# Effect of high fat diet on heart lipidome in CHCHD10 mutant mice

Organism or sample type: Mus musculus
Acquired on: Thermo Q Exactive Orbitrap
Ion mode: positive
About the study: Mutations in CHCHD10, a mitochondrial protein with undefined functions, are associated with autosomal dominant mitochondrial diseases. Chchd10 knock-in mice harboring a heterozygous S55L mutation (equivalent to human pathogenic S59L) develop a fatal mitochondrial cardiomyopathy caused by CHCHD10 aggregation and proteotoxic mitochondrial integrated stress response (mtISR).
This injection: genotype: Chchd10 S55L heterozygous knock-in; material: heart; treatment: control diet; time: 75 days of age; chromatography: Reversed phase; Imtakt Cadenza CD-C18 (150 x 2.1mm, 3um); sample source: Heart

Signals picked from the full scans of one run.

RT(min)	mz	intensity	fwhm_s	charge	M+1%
6.62	707.267	2.1e5	9	-	-
6.62	403.284	2.0e5	13	-	-
6.64	424.362	6.4e5	8	1	25
6.64	668.492	4.4e5	8	1	45
6.64	713.284	2.2e5	9	-	-
6.64	407.336	2.1e5	9	-	-
6.66	526.313	2.8e6	11	1	25
6.66	695.357	1.1e6	8	-	-
6.66	658.509	4.5e5	12	1	44
6.66	768.373	4.2e5	9	1	56
6.66	636.422	3.7e5	9	1	35
6.66	824.388	3.3e5	8	1	54
6.66	348.289	2.3e5	7	-	-
6.68	681.341	3.2e6	9	-	-
6.68	700.312	2.6e6	8	1	41
6.68	696.379	2.3e6	8	-	-
6.68	710.393	1.7e6	8	1	48
6.68	548.294	7.9e5	8	1	24
6.68	792.409	6.8e5	7	1	43
6.68	680.347	6.6e5	8	-	-
6.68	678.331	5.5e5	8	1	37
6.68	427.361	4.8e5	9	-	-
6.68	878.581	4.2e5	8	1	61
6.68	394.352	3.1e5	23	-	-
6.68	668.346	2.5e5	9	-	-
6.68	710.358	2.4e5	8	-	-
6.68	597.332	2.0e5	11	-	-
6.70	352.320	3.8e6	9	1	27
6.70	374.302	8.0e5	9	1	23
6.70	335.294	5.9e5	9	1	27
6.70	554.425	5.4e5	9	1	35
6.70	581.242	5.2e5	7	-	-
6.70	390.276	3.0e5	8	-	-
6.70	1010.600	2.3e5	6	-	-
6.70	570.278	2.0e5	11	-	-
6.74	358.367	2.7e6	8	1	23
6.74	506.360	2.5e6	8	1	33
6.74	504.341	5.3e5	8	1	28
6.74	425.265	3.1e5	14	-	-
6.74	441.239	2.4e5	15	-	-
6.74	783.566	2.4e5	13	-	-
6.76	532.337	1.2e6	8	1	27
6.76	623.348	7.4e5	10	1	36
6.76	624.468	3.6e5	8	1	40
6.76	363.310	2.1e5	10	-	-
6.76	615.486	2.0e5	12	-	-
6.78	452.373	1.6e6	8	1	28
6.78	506.324	2.6e5	12	1	39
6.78	380.336	2.4e5	10	1	18
6.78	664.473	2.1e5	24	-	-
6.80	324.289	1.1e6	7	1	18
6.80	738.535	4.4e5	10	1	46
6.80	574.386	3.6e5	8	1	32
6.82	758.569	4.2e5	8	1	41
6.84	510.399	3.5e5	10	1	35
6.88	508.376	4.4e6	8	1	29
6.88	536.371	1.3e6	10	1	32
6.88	530.358	3.0e5	8	1	38
6.88	580.442	2.6e5	7	1	39
6.90	460.279	2.5e6	8	1	24
6.90	650.439	1.5e6	11	1	37
6.90	482.262	9.8e5	10	1	24
6.90	570.456	6.1e5	51	1	34
6.90	430.390	5.1e5	7	1	30
6.90	513.319	2.6e5	8	1	30
6.90	476.254	2.6e5	10	1	29
6.90	495.308	2.3e5	8	-	-
6.90	535.300	2.3e5	8	1	28
6.92	694.510	4.7e5	8	1	47
6.92	912.165	2.0e5	7	1	35
6.94	400.378	2.0e5	10	1	35
6.96	466.374	2.2e5	9	1	24
6.98	676.454	2.3e5	21	-	-
7.00	314.341	2.1e5	9	-	-
7.02	526.431	6.6e5	48	1	28
7.02	490.290	2.7e5	10	1	27
7.04	468.308	1.2e6	10	1	27
7.04	508.277	6.3e5	10	1	31
7.04	650.483	5.4e5	7	1	38
7.04	440.314	3.1e5	7	1	30
7.06	486.295	1.7e6	10	1	26
7.08	280.263	2.5e5	10	1	23
7.12	722.515	2.2e5	24	2	82
7.16	546.353	1.5e6	10	1	32
7.16	482.405	6.6e5	12	1	26
7.16	606.457	4.1e5	7	1	40
7.16	562.326	2.8e5	10	1	31
7.16	638.402	2.8e5	7	1	34
7.18	466.330	2.7e5	9	1	30
7.18	960.683	2.0e5	9	1	47
7.20	511.318	2.2e5	9	1	27
7.22	563.265	3.0e5	9	1	36
7.22	752.038	2.1e5	20	2	50
7.25	270.315	1.6e6	9	1	20
7.25	550.387	9.7e5	9	1	32
7.29	916.657	5.0e5	9	1	51
7.29	472.399	4.2e5	14	1	31
7.29	562.432	2.4e5	9	1	35
7.31	480.405	6.5e5	11	1	30
7.31	327.300	5.0e5	9	1	25
7.31	438.378	4.3e5	69	-	-
7.31	393.297	3.1e5	62	-	-
7.33	326.378	3.1e5	9	1	29
7.33	540.446	2.0e5	64	-	-
7.37	498.415	5.2e5	6	-	-
7.37	354.336	2.1e5	11	-	-
7.39	537.333	2.3e5	5	-	-
7.41	872.629	1.6e6	8	1	54
7.41	554.176	1.1e6	8	1	38
7.41	371.101	6.5e5	7	-	-
7.43	626.296	5.1e5	13	-	-
7.43	524.504	5.0e5	10	-	-
7.45	622.408	8.9e5	15	1	50
7.45	687.278	7.7e5	13	-	-
7.45	615.343	7.4e5	13	-	-
7.45	850.520	3.4e5	7	-	-
7.47	808.032	3.6e6	7	2	110
7.47	543.342	1.5e6	9	2	61
7.47	1154.693	1.4e6	9	1	68
7.47	1112.203	7.1e5	7	2	116
7.47	554.335	6.7e5	9	-	-
7.47	1100.646	6.6e5	6	-	-
7.47	823.496	5.4e5	6	-	-
7.47	1005.685	3.1e5	7	-	-
7.47	355.069	2.5e5	14	-	-
7.47	341.315	2.2e5	10	-	-
7.48	1085.689	4.3e6	7	1	53
7.48	506.359	3.8e6	8	1	29
7.48	828.603	3.8e6	8	1	57
7.48	1070.216	3.1e6	7	1	22
7.48	482.324	2.4e6	9	1	18
7.48	1074.191	1.5e6	6	2	127
7.48	1058.719	1.2e6	5	2	77
7.48	805.026	1.1e6	7	2	58
7.48	608.324	1.1e6	12	1	37
7.48	758.560	9.8e5	7	-	-
7.48	679.476	8.7e5	12	-	-
7.48	780.557	7.7e5	8	2	66
7.48	341.304	7.0e5	6	-	-
7.48	561.816	7.0e5	9	-	-
7.48	550.827	6.2e5	8	2	108
7.48	786.598	6.1e5	3	-	-
7.48	1027.665	3.3e5	8	-	-
7.50	614.340	2.2e6	13	-	-
7.50	1073.746	1.1e6	7	-	-
7.50	374.362	1.0e6	9	-	-
7.50	552.329	7.5e5	8	2	90
7.50	868.011	2.3e5	5	-	-
7.54	631.329	1.8e6	15	1	30
7.54	582.421	5.6e5	3	-	-
7.54	759.567	3.3e5	7	-	-
7.54	523.359	2.7e5	3	-	-
7.54	608.391	2.5e5	22	-	-
7.54	678.470	2.4e5	7	-	-
7.56	572.367	1.3e6	8	-	-
7.56	666.309	6.2e5	15	-	-
7.56	604.309	3.9e5	16	-	-
7.56	394.352	3.0e5	6	-	-
7.56	452.394	2.4e5	48	-	-
7.56	691.275	2.1e5	5	-	-
7.58	584.473	2.6e5	8	1	32
7.62	714.535	9.4e5	8	1	38
7.62	809.577	3.7e5	25	-	-
7.62	557.412	2.6e5	8	2	65
7.62	452.312	2.3e5	8	-	-
7.66	300.289	1.1e6	9	1	21
7.66	393.297	3.2e5	47	1	22
7.68	694.464	7.0e5	11	1	44
7.68	563.349	4.4e5	7	1	42
7.70	376.318	4.2e5	14	-	-
7.70	541.366	3.5e5	9	1	30
7.70	540.446	3.2e5	20	1	28
7.72	535.400	2.6e5	9	2	57
7.74	563.329	9.5e5	12	1	26
7.74	940.194	3.0e5	8	1	36
7.76	670.509	1.4e6	8	1	43
7.76	510.355	3.8e5	9	1	31
7.76	788.614	3.4e5	14	1	38
7.76	650.438	3.0e5	9	1	35
7.76	1049.649	2.6e5	11	1	79
7.76	1016.550	2.5e5	8	-	-
7.76	595.294	2.0e5	8	-	-
7.78	520.280	4.4e6	8	1	28
7.78	464.313	2.7e6	8	1	30
7.78	1007.603	2.2e6	8	1	47
7.78	341.304	2.0e6	8	1	22
7.78	1027.668	1.4e6	7	1	51
7.78	1005.686	1.2e6	7	1	53
7.78	1001.589	7.8e5	8	1	73
7.78	1029.586	7.3e5	11	1	53
7.78	1023.571	6.1e5	8	1	58
7.78	336.325	6.0e5	12	1	23
7.78	542.261	5.5e5	13	1	28
7.78	588.258	4.4e5	12	1	25
7.78	1017.557	3.5e5	8	1	50
7.78	1004.595	3.2e5	5	2	74
7.78	838.597	3.2e5	17	2	87
7.78	310.310	2.9e5	8	1	22
7.78	603.220	2.9e5	7	-	-
7.78	996.612	2.7e5	6	2	112
7.78	579.269	2.7e5	11	1	30
7.78	581.240	2.5e5	8	-	-
7.78	1038.534	2.5e5	8	1	86
7.78	501.297	2.4e5	8	2	41
7.78	438.378	2.4e5	28	-	-
7.78	583.443	2.4e5	8	1	43
7.78	1008.104	2.2e5	6	-	-
7.80	526.287	3.2e6	13	1	24
7.80	354.336	9.2e5	13	1	25
7.80	566.276	5.2e5	11	1	28
7.80	594.275	3.2e5	14	-	-
7.80	986.122	3.0e5	8	1	44
7.80	1041.542	2.7e5	8	1	60
7.82	566.381	1.2e6	8	1	33
7.82	513.386	2.3e5	9	2	69
7.82	604.230	2.3e5	11	-	-
7.86	508.339	9.7e5	9	1	33
7.86	786.600	5.3e5	12	1	44
7.86	611.265	3.7e5	17	-	-
7.86	998.697	2.9e5	8	1	64
7.86	760.582	2.8e5	5	1	48
7.86	810.601	2.3e5	6	1	47
7.86	530.321	2.1e5	8	1	33
7.88	326.305	1.6e6	11	1	24
7.88	496.420	3.2e5	24	1	29
7.90	626.483	1.2e6	8	1	42
7.90	340.393	2.8e5	12	1	25
7.90	342.373	2.4e5	11	1	28
7.92	772.577	2.8e5	8	1	45
7.92	367.194	2.0e5	7	1	19
7.94	373.211	5.0e5	8	1	24
7.94	664.454	3.5e5	12	1	42
7.94	435.182	2.6e5	10	1	32
7.94	441.199	2.1e5	9	1	26
7.96	538.387	1.5e6	11	1	31
7.98	954.672	4.2e5	10	1	55
8.02	654.332	4.0e5	9	1	39
8.04	508.376	8.2e5	9	1	30
8.06	728.552	3.8e5	9	1	48
8.08	582.458	9.2e5	9	1	37
8.12	910.646	5.6e5	10	1	53
8.14	536.165	3.1e5	17	1	46
8.20	684.525	5.4e5	10	1	38
8.25	954.212	2.3e5	11	1	27
8.27	282.279	8.7e5	12	1	20
8.29	678.470	1.5e6	15	1	40
8.29	866.619	6.5e5	10	1	52
8.31	408.308	1.8e6	10	1	24
8.31	510.392	1.1e6	11	1	31
8.31	424.282	9.1e5	9	1	27
8.31	431.384	7.3e5	9	1	23
8.31	560.368	4.8e5	12	1	38
8.31	444.331	2.9e5	9	1	26
8.31	725.521	2.4e5	11	2	61
8.33	430.364	5.0e5	9	1	29
8.33	270.242	3.4e5	7	1	20
8.33	563.349	3.1e5	10	1	40
8.33	271.226	2.4e5	9	-	-
8.33	444.379	2.2e5	9	1	17
8.35	930.425	1.3e6	10	1	66
8.35	923.323	1.0e6	9	1	58
8.35	929.405	4.9e5	10	-	-
8.35	786.601	3.3e5	16	1	44
8.35	541.367	2.5e5	10	1	36
8.35	429.154	2.4e5	10	-	-
8.37	907.349	3.1e6	10	1	57
8.37	986.488	1.6e6	10	1	66
8.37	972.472	9.3e5	9	1	61
8.37	640.499	6.8e5	10	1	37
8.37	411.182	4.0e5	9	1	23
8.37	944.441	3.2e5	10	1	67
8.37	958.457	2.7e5	10	1	70
8.37	418.216	2.5e5	10	1	32
8.37	361.167	2.5e5	9	1	23
8.37	338.341	2.2e5	75	1	24
8.37	943.420	2.1e5	7	-	-
8.37	479.169	2.1e5	9	-	-
8.37	349.211	2.0e5	9	1	21
8.39	790.559	2.5e5	11	1	50
8.41	569.402	2.1e5	9	1	43
8.43	703.507	2.5e5	12	2	82
8.45	822.593	6.0e5	10	1	48
8.45	448.296	4.6e5	10	1	20
8.45	494.405	4.4e5	10	1	30
8.45	788.612	2.2e5	16	1	46
8.47	386.325	1.9e6	10	1	23
8.47	456.405	1.8e6	10	1	31
8.47	482.420	1.8e6	10	1	32
8.47	488.311	1.3e6	9	1	27
8.47	510.293	5.0e5	11	1	30
8.47	757.648	3.7e5	9	1	39
8.47	402.300	2.8e5	11	1	20
8.51	681.494	3.2e5	11	2	68
8.57	596.473	5.4e5	10	1	34
8.59	520.421	4.3e6	10	1	31
8.59	659.482	3.7e5	11	2	71
8.59	503.394	2.3e5	10	1	33
8.61	496.340	5.2e5	11	1	30
8.64	778.568	3.6e5	9	1	43
8.68	326.378	1.4e6	14	1	25
8.70	468.345	2.1e5	9	1	27
8.72	431.384	3.4e5	11	1	29
8.74	408.308	1.5e6	9	1	23
8.74	312.362	1.2e6	11	1	22
8.74	424.282	5.8e5	10	1	28
8.74	628.195	5.5e5	11	1	57
8.74	394.216	5.4e5	10	1	22
8.74	430.364	4.8e5	9	1	27
8.74	337.167	4.4e5	10	1	20
8.74	637.468	3.8e5	10	2	63
8.74	546.353	3.4e5	11	1	29
8.74	790.559	3.3e5	11	1	49
8.74	270.243	3.2e5	9	1	17
8.74	362.303	2.7e5	7	1	20
8.74	271.227	2.3e5	10	1	23
8.74	405.155	2.3e5	10	1	19
8.74	455.169	2.2e5	12	1	22
8.74	266.173	2.0e5	9	-	-
8.76	552.447	3.9e5	10	1	37
8.76	523.361	3.3e5	9	-	-
8.78	786.602	3.7e5	11	-	-
8.78	788.615	2.5e5	11	1	43
8.78	810.597	2.2e5	11	1	45
8.80	968.228	4.0e5	7	1	34
8.80	387.304	2.8e5	9	1	23
8.82	476.395	1.7e6	9	1	28
8.82	552.403	9.7e5	11	1	34
8.82	459.368	5.5e5	9	1	29
8.82	539.349	5.1e5	10	1	29
8.82	517.367	4.4e5	9	1	34
8.82	298.347	3.7e5	10	1	23
8.82	309.279	3.4e5	9	1	21
8.84	615.455	4.3e5	10	2	65
8.84	481.350	3.6e5	10	1	29
8.84	830.620	2.7e5	9	1	51
8.92	413.320	5.8e5	10	1	25
8.95	565.365	1.6e6	10	1	35
8.95	543.383	1.0e6	10	1	33
8.95	581.339	3.2e5	10	1	40
8.97	593.443	4.0e5	11	2	69
8.99	508.421	2.5e5	10	1	35
9.01	786.596	5.9e5	9	1	44
9.03	355.332	2.9e5	9	1	24
9.07	432.369	5.8e5	9	1	27
9.07	309.279	5.2e5	10	1	23
9.07	437.324	2.2e5	9	1	25
9.07	415.342	2.0e5	9	1	25
9.09	571.429	4.2e5	11	2	62
9.13	574.384	5.2e5	10	1	29
9.13	578.418	2.7e5	11	1	40
9.17	925.520	1.3e6	11	1	49
9.17	947.502	7.4e5	11	1	49
9.17	742.568	7.0e5	10	1	43
9.17	337.274	3.6e5	11	1	22
9.17	969.484	3.2e5	10	1	56
9.17	942.547	2.5e5	11	1	54
9.24	549.416	3.9e5	11	2	63
9.26	552.310	2.6e5	10	1	28
9.28	511.283	2.6e5	10	1	31
9.34	393.298	5.4e5	31	1	24
9.36	527.403	3.4e5	11	2	48
9.38	698.542	9.8e5	10	1	39
9.40	490.426	2.2e5	20	1	36
9.46	925.521	6.8e5	11	1	54
9.46	947.503	4.1e5	11	1	54
9.49	569.436	3.8e5	9	1	47
9.51	328.321	2.2e6	10	1	22
9.51	350.303	2.6e5	10	1	22
9.53	368.425	1.2e6	15	1	29
9.53	505.390	2.9e5	11	2	56
9.53	992.746	2.3e5	10	1	55
9.57	342.373	7.9e5	15	1	25
9.57	510.356	4.2e5	10	1	28
9.59	654.515	1.1e6	10	1	38
9.72	948.720	2.1e5	11	1	56
9.78	925.521	6.0e5	11	1	48
9.78	947.503	4.3e5	11	1	45
9.78	907.510	2.0e5	11	1	48
9.82	610.489	1.0e6	10	1	35
9.86	904.694	2.2e5	11	1	55
10.03	860.667	3.3e5	11	1	49
10.05	284.295	2.2e5	14	1	20
10.07	566.463	7.9e5	10	1	34
10.09	685.329	2.0e5	11	1	29
10.11	310.310	1.4e6	10	1	21
10.14	566.418	2.7e5	10	1	33
10.16	786.600	4.0e5	32	1	54
10.16	788.615	2.5e5	31	-	-
10.18	996.259	3.5e5	9	1	35
10.18	538.423	3.3e5	11	1	29
10.26	510.452	4.7e5	11	1	37
10.26	816.640	3.0e5	10	1	50
10.32	774.564	6.3e5	12	1	48
10.32	484.436	5.7e5	12	1	35
10.32	702.213	3.9e5	12	1	68
10.32	822.563	2.9e5	22	1	51
10.32	683.313	2.0e5	12	1	33
10.32	796.547	2.0e5	15	1	46
10.34	522.437	5.4e5	11	1	30
10.36	380.209	2.4e5	12	1	25
